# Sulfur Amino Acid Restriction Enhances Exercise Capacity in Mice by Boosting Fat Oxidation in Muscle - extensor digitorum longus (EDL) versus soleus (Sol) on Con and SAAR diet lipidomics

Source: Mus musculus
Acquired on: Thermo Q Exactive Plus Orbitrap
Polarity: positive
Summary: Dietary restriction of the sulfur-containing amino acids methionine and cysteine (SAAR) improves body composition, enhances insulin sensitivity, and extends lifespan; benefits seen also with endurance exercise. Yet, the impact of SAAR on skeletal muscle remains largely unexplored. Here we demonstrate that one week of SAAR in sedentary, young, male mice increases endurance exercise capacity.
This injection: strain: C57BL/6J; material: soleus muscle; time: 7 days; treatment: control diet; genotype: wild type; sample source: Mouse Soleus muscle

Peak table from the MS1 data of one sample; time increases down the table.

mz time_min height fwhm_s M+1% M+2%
934.841 18.50 2.6e6 17 56 -
862.691 18.50 2.0e6 14 56 -
869.799 18.50 1.7e6 11 33 -
339.344 18.50 1.4e6 184 - -
376.211 18.50 1.2e6 93 26 -
817.709 18.50 1.2e6 7 - -
962.780 18.50 1.2e6 10 65 -
928.795 18.50 1.0e6 13 78 -
436.268 18.50 8.1e5 93 - -
882.718 18.50 4.0e5 15 - -
918.919 18.50 3.7e5 45 75 -
495.440 18.50 3.6e5 8 - -
399.177 18.50 3.1e5 21 - -
599.503 18.50 3.0e5 10 - -
851.769 18.50 2.9e5 6 - -
546.284 18.50 2.9e5 59 - -
782.723 18.52 2.9e6 10 54 42
870.753 18.52 2.5e6 14 56 -
828.649 18.52 2.4e6 10 59 -
793.630 18.52 2.3e6 10 54 -
984.857 18.52 1.6e6 18 72 -
796.738 18.52 1.2e6 10 56 -
828.669 18.52 8.3e5 10 68 -
484.268 18.52 5.7e5 92 - -
998.874 18.52 4.6e5 20 - -
926.782 18.52 4.3e5 35 - -
539.482 18.52 3.6e5 6 - -
892.723 18.52 3.6e5 8 - -
310.310 18.52 3.2e5 15 - -
489.393 18.52 2.9e5 7 - -
615.497 18.52 2.7e5 8 - -
419.241 18.52 2.6e5 10 - -
960.857 18.54 2.9e6 21 68 -
878.779 18.54 1.1e6 18 - -
975.876 18.54 1.1e6 54 - -
899.761 18.54 7.6e5 29 - -
955.805 18.54 7.0e5 22 47 -
359.204 18.54 5.4e5 77 - -
395.225 18.54 4.1e5 61 - -
850.692 18.54 3.8e5 10 - -
948.820 18.54 3.0e5 8 - -
633.531 18.54 2.8e5 22 - -
979.806 18.54 2.7e5 15 - -
808.703 18.57 1.1e6 13 64 -
919.736 18.57 8.2e5 28 60 -
767.695 18.57 6.5e5 6 - -
964.887 18.57 4.4e5 8 - -
572.539 18.59 8.6e5 10 39 -
743.615 18.59 7.9e5 11 67 -
877.785 18.59 7.8e5 8 - -
968.910 18.59 6.6e5 11 71 -
734.810 18.59 4.8e5 20 42 -
977.892 18.59 4.4e5 33 - -
952.885 18.59 3.8e5 10 - -
703.653 18.59 3.5e5 54 - -
624.639 18.59 3.0e5 25 - -
598.576 18.59 2.7e5 6 - -
282.278 18.59 2.7e5 49 - -
895.736 18.61 2.3e6 13 - -
841.688 18.61 2.1e6 7 27 -
467.315 18.61 7.2e5 10 - -
439.377 18.61 7.1e5 11 - -
523.378 18.61 5.4e5 8 - -
659.503 18.61 4.9e5 7 - -
826.668 18.61 4.4e5 6 - -
885.714 18.61 3.5e5 7 - -
805.747 18.61 2.6e5 11 - -
877.680 18.64 2.7e6 10 66 24
894.733 18.64 2.5e6 10 - -
819.644 18.64 1.6e6 11 73 17
891.696 18.64 1.2e6 10 71 -
855.685 18.64 1.2e6 10 - -
854.684 18.64 1.1e6 15 - -
713.550 18.64 1.1e6 8 42 -
853.680 18.64 1.1e6 10 - -
603.440 18.64 1.1e6 8 35 -
645.487 18.64 8.4e5 10 54 -
535.377 18.64 8.1e5 10 36 -
455.315 18.64 6.8e5 6 - -
748.826 18.64 6.6e5 27 60 -
577.424 18.64 6.4e5 8 45 -
521.456 18.64 6.2e5 14 46 -
509.362 18.64 6.2e5 7 - -
591.440 18.64 5.7e5 7 - -
441.299 18.64 5.4e5 8 - -
918.739 18.64 5.3e5 13 - -
925.783 18.64 5.1e5 24 - -
399.252 18.64 5.0e5 7 - -
813.398 18.64 4.9e5 7 56 -
671.502 18.64 4.1e5 7 69 -
854.704 18.64 4.0e5 10 - -
811.923 18.64 3.7e5 6 - -
517.424 18.64 3.6e5 15 - -
263.127 18.64 3.6e5 7 - -
331.189 18.64 3.4e5 7 - -
688.633 18.64 3.1e5 52 - -
922.726 18.64 3.1e5 7 - -
843.644 18.64 2.8e5 11 - -
876.706 18.64 2.6e5 15 - -
826.690 18.66 1.5e6 26 66 -
986.872 18.66 1.0e6 24 65 -
818.734 18.66 3.9e5 11 - -
777.615 18.66 3.2e5 8 - -
625.587 18.66 3.2e5 35 - -
834.718 18.68 2.4e6 13 51 -
945.756 18.68 3.5e5 10 - -
769.630 18.71 2.6e6 10 55 11
896.768 18.71 1.4e6 20 61 -
641.478 18.71 1.3e6 18 45 -
888.707 18.71 9.9e5 18 76 -
867.722 18.71 8.8e5 6 - -
465.393 18.71 8.0e5 15 32 -
765.355 18.71 6.2e5 7 50 -
908.769 18.71 4.1e5 18 - -
611.455 18.71 3.5e5 6 - -
593.597 18.71 2.5e5 13 - -
904.795 18.73 2.2e6 17 65 -
547.471 18.73 1.8e6 10 49 -
726.659 18.73 1.4e6 11 39 -
467.409 18.73 1.3e6 8 27 -
806.705 18.73 5.5e5 7 - -
878.742 18.73 5.4e5 10 - -
576.506 18.73 4.9e5 10 - -
764.005 18.73 4.7e5 10 49 -
526.316 18.73 2.7e5 14 - -
727.578 18.75 2.3e6 8 51 -
860.733 18.75 2.3e6 14 - -
930.810 18.75 1.3e6 13 64 -
934.783 18.75 5.8e5 11 58 -
844.719 18.75 3.8e5 8 - -
550.591 18.75 3.4e5 7 - -
714.657 18.75 2.9e5 31 - -
880.701 18.77 8.6e5 13 74 -
944.754 18.77 5.8e5 11 - -
479.392 18.77 5.3e5 107 - -
911.752 18.77 5.3e5 13 - -
811.620 18.77 4.5e5 8 - -
493.424 18.80 1.8e6 17 40 -
491.409 18.80 1.0e6 13 32 -
789.980 18.80 1.0e6 10 53 -
845.661 18.80 9.7e5 13 - -
773.665 18.80 8.0e5 10 56 -
964.795 18.80 6.0e5 32 67 -
869.661 18.80 5.2e5 13 72 -
279.158 18.80 4.1e5 109 - -
929.798 18.80 4.0e5 10 - -
946.784 18.80 2.9e5 10 - -
961.802 18.80 2.5e5 13 - -
852.706 18.82 2.4e6 24 59 -
831.716 18.82 1.7e6 11 49 -
832.738 18.82 1.0e6 11 77 -
846.665 18.82 8.6e5 13 - -
904.759 18.82 8.3e5 8 81 -
919.777 18.82 2.4e5 7 - -
922.784 18.84 1.4e6 17 66 -
914.722 18.84 1.3e6 15 63 -
744.696 18.84 1.1e6 110 46 -
658.596 18.84 1.1e6 75 24 -
906.717 18.84 8.7e5 11 76 -
791.404 18.84 8.7e5 13 52 -
430.375 18.84 4.5e5 28 - -
830.684 18.84 4.2e5 8 - -
895.677 18.84 3.7e5 11 - -
757.737 18.84 3.2e5 53 - -
666.686 18.84 3.2e5 27 - -
567.513 18.84 3.1e5 6 - -
902.720 18.84 3.0e5 11 - -
767.778 18.84 3.0e5 17 - -
848.668 18.84 2.4e5 8 - -
774.707 18.87 2.4e6 152 51 20
573.487 18.87 1.8e6 13 32 -
769.757 18.87 1.1e6 81 - -
921.754 18.87 8.7e5 14 - -
546.459 18.87 6.6e5 20 - -
969.885 18.87 3.1e5 14 - -
310.310 18.87 2.8e5 15 - -
957.822 18.87 2.8e5 14 - -
960.799 18.87 2.6e5 11 - -
798.690 18.87 2.5e5 22 - -
937.803 18.89 2.8e6 14 - -
773.731 18.89 2.8e6 152 29 -
871.677 18.89 1.1e6 13 66 -
929.713 18.89 1.1e6 8 81 32
870.735 18.89 1.0e6 8 - -
633.530 18.89 5.2e5 18 - -
964.907 18.89 3.9e5 31 - -
748.681 18.89 3.5e5 57 - -
734.773 18.89 3.0e5 14 - -
946.740 18.89 2.7e5 7 - -
799.679 18.91 1.3e6 8 59 -
815.955 18.91 1.1e6 8 53 -
517.424 18.91 5.8e5 11 - -
926.780 18.91 4.7e5 10 58 -
553.497 18.91 3.8e5 4 - -
584.560 18.91 3.6e5 6 - -
810.719 18.91 3.4e5 8 - -
945.792 18.91 3.2e5 13 - -
947.743 18.91 2.7e5 7 - -
599.502 18.94 1.5e6 13 44 -
817.451 18.94 1.4e6 10 53 -
796.737 18.94 8.4e5 7 51 -
856.700 18.94 8.2e5 14 46 -
930.774 18.94 7.7e5 10 85 -
872.732 18.94 5.7e5 8 43 -
988.886 18.94 4.8e5 31 69 -
837.636 18.94 4.2e5 10 - -
657.993 18.94 3.7e5 31 - -
638.654 18.94 3.1e5 29 - -
670.632 18.94 2.6e5 31 - -
768.754 18.96 2.2e6 85 - -
824.768 18.96 2.2e6 8 56 16
878.721 18.96 2.1e6 10 46 -
787.747 18.96 2.0e6 111 24 -
655.493 18.96 1.6e6 14 46 -
948.800 18.96 1.2e6 18 79 -
836.732 18.96 1.0e6 27 - -
783.773 18.96 8.3e5 77 - -
906.810 18.96 7.9e5 11 80 -
762.841 18.96 7.5e5 15 62 -
815.973 18.96 5.7e5 7 59 -
760.692 18.96 4.3e5 66 - -
691.014 18.96 3.5e5 21 - -
595.471 18.96 2.9e5 10 - -
940.736 18.98 2.1e6 15 78 -
632.527 18.98 8.9e5 53 - -
946.768 18.98 8.1e5 11 75 -
619.515 18.98 5.0e5 105 - -
760.585 18.98 2.6e5 25 - -
571.471 19.01 1.9e6 15 52 -
545.455 19.01 1.5e6 17 - -
495.440 19.01 1.3e6 18 44 -
843.502 19.01 9.1e5 11 - -
771.646 19.01 7.0e5 7 49 -
767.372 19.01 4.3e5 8 - -
523.471 19.01 4.2e5 11 - -
800.758 19.01 3.9e5 60 - -
749.664 19.01 3.9e5 4 - -
863.650 19.01 3.1e5 6 - -
577.518 19.01 3.1e5 8 - -
700.605 19.01 3.0e5 8 - -
847.676 19.03 2.5e6 10 63 -
907.748 19.03 1.8e6 8 41 -
758.712 19.03 1.4e6 148 56 -
976.832 19.03 1.4e6 25 90 -
841.947 19.03 1.1e6 11 - -
897.692 19.03 8.2e5 10 71 -
467.408 19.03 8.0e5 11 34 -
492.404 19.03 7.0e5 24 - -
838.748 19.03 6.4e5 8 58 -
974.815 19.03 6.0e5 13 73 -
920.768 19.03 5.5e5 7 - -
966.810 19.03 4.6e5 22 72 -
952.795 19.03 4.0e5 6 38 -
809.741 19.03 3.6e5 8 - -
911.750 19.03 3.5e5 10 - -
261.220 19.03 3.2e5 10 - -
317.247 19.03 2.5e5 13 - -
493.424 19.05 1.9e6 8 - -
825.695 19.05 1.4e6 8 67 -
549.487 19.05 1.4e6 10 45 -
618.511 19.05 1.3e6 102 - -
904.736 19.05 1.1e6 11 71 -
841.934 19.05 9.6e5 8 - -
791.992 19.05 9.0e5 8 55 -
752.760 19.05 8.8e5 82 - -
731.684 19.05 4.8e5 77 - -
761.695 19.05 3.1e5 17 - -
526.431 19.05 2.9e5 13 - -
687.630 19.08 1.7e6 82 - -
797.661 19.08 1.6e6 10 55 -
429.372 19.08 1.2e6 34 - -
882.716 19.08 1.1e6 14 68 -
835.757 19.08 1.1e6 8 - -
793.413 19.08 1.0e6 8 - -
865.768 19.08 9.7e5 11 - -
908.732 19.08 9.1e5 11 74 -
906.774 19.08 8.6e5 7 52 -
754.690 19.08 7.8e5 13 - -
930.751 19.08 6.1e5 10 67 -
512.300 19.08 5.5e5 203 - -
775.679 19.08 5.0e5 8 67 -
956.789 19.08 4.8e5 10 71 -
793.426 19.10 9.4e5 10 - -
598.490 19.10 6.6e5 20 - -
311.257 19.10 3.9e5 28 - -
590.425 19.10 2.4e5 14 - -
873.690 19.12 1.6e6 10 55 -
933.762 19.12 1.1e6 8 62 -
665.596 19.12 8.7e5 106 - -
867.916 19.12 8.2e5 10 - -
669.509 19.12 7.2e5 15 62 -
755.693 19.12 6.3e5 13 44 -
966.751 19.15 2.3e6 8 60 -
575.503 19.15 1.4e6 13 34 -
717.613 19.15 1.1e6 216 - -
819.481 19.15 1.1e6 6 82 -
869.554 19.15 7.7e5 8 - -
817.978 19.17 1.4e6 11 58 -
851.710 19.17 9.5e5 8 - -
932.786 19.17 8.3e5 10 55 -
634.451 19.17 2.4e5 29 - -
823.677 19.19 1.8e6 10 51 -
819.468 19.19 1.6e6 8 55 -
801.694 19.19 1.3e6 8 - -
601.518 19.19 8.9e5 11 37 -
874.746 19.19 4.7e5 6 - -
929.796 19.19 4.6e5 7 - -
803.700 19.19 3.7e5 11 - -
570.456 19.19 2.7e5 10 - -
448.289 19.19 2.5e5 4 - -
597.487 19.22 1.4e6 18 - -
946.805 19.22 4.7e5 10 - -
865.552 19.24 7.1e5 10 55 -
545.455 19.24 7.0e5 11 - -
770.761 19.24 3.3e5 18 - -
988.833 19.26 8.2e5 13 55 -
844.949 19.26 6.8e5 11 - -
899.709 19.26 6.8e5 11 82 -
877.724 19.26 6.0e5 6 - -
959.777 19.26 5.1e5 8 - -
573.437 19.26 2.7e5 10 - -
845.521 19.29 1.6e6 10 57 -
886.767 19.29 9.0e5 13 - -
958.803 19.29 7.5e5 8 - -
992.768 19.29 7.2e5 7 68 -
954.810 19.29 5.3e5 6 - -
909.763 19.31 2.6e6 11 57 -
849.690 19.31 2.1e6 10 60 -
906.751 19.31 2.0e6 15 - -
843.960 19.31 1.9e6 8 56 -
880.715 19.31 1.9e6 8 76 -
968.823 19.31 8.3e5 13 70 -
900.761 19.31 5.2e5 8 - -
754.738 19.31 4.2e5 71 - -
781.571 19.31 4.0e5 29 - -
827.710 19.33 1.9e6 8 53 -
932.769 19.33 1.5e6 10 62 -
843.944 19.33 6.8e5 10 - -
912.763 19.33 4.9e5 8 - -
753.763 19.33 4.8e5 77 - -
824.767 19.33 3.1e5 6 - -
344.227 19.33 2.8e5 8 - -
838.784 19.36 2.2e6 7 49 -
852.798 19.36 9.6e5 8 49 -
537.535 19.36 3.5e5 6 - -
871.570 19.38 1.7e6 8 57 -
968.767 19.38 1.1e6 18 61 -
950.795 19.38 5.0e5 13 - -
495.440 19.38 3.4e5 10 - -
529.439 19.38 3.3e5 7 - -
319.262 19.38 3.2e5 11 - -
935.778 19.40 2.2e6 10 60 -
875.708 19.40 1.7e6 10 73 -
869.932 19.40 1.5e6 13 - -
571.471 19.40 1.0e6 11 - -
984.820 19.40 4.3e5 10 - -
910.747 19.40 4.2e5 11 - -
849.671 19.40 4.1e5 31 - -
337.273 19.40 4.0e5 20 - -
438.378 19.40 2.5e5 27 - -
850.786 19.43 2.3e6 7 60 -
853.727 19.43 2.1e6 8 57 -
686.607 19.43 9.4e5 8 - -
523.471 19.43 8.7e5 17 - -
792.605 19.43 3.0e5 24 - -
994.843 19.45 3.2e5 10 - -
804.715 19.45 2.8e5 10 - -
521.455 19.47 1.4e6 10 32 -
600.505 19.50 1.6e6 15 25 -
979.851 19.50 1.6e6 11 - -
879.742 19.50 1.4e6 10 55 -
961.793 19.50 1.1e6 8 66 -
821.494 19.50 5.9e5 8 - -
598.490 19.50 4.2e5 8 - -
901.721 19.52 1.1e6 8 59 -
895.909 19.52 9.6e5 8 - -
897.622 19.52 8.8e5 8 68 -
825.691 19.52 8.0e5 8 48 -
862.788 19.52 7.7e5 8 - -
819.987 19.52 6.7e5 11 - -
892.796 19.52 5.4e5 13 - -
782.721 19.54 4.2e5 13 65 -
436.268 19.54 2.8e5 11 - -
908.769 19.57 2.1e6 11 63 -
847.535 19.57 1.2e6 10 63 -
918.810 19.57 9.0e5 10 84 -
889.804 19.57 7.8e5 10 - -
990.845 19.57 7.1e5 18 91 -
524.474 19.57 4.0e5 11 - -
974.837 19.57 3.2e5 7 - -
911.780 19.59 2.0e6 11 58 22
851.707 19.59 1.7e6 10 64 -
845.964 19.59 1.4e6 11 67 19
829.728 19.59 1.2e6 10 58 -
702.649 19.59 3.3e5 17 - -
845.975 19.61 1.3e6 10 - -
847.551 19.61 1.1e6 8 65 -
779.592 19.61 9.4e5 62 - -
970.781 19.61 6.8e5 20 93 -
971.844 19.61 6.3e5 21 - -
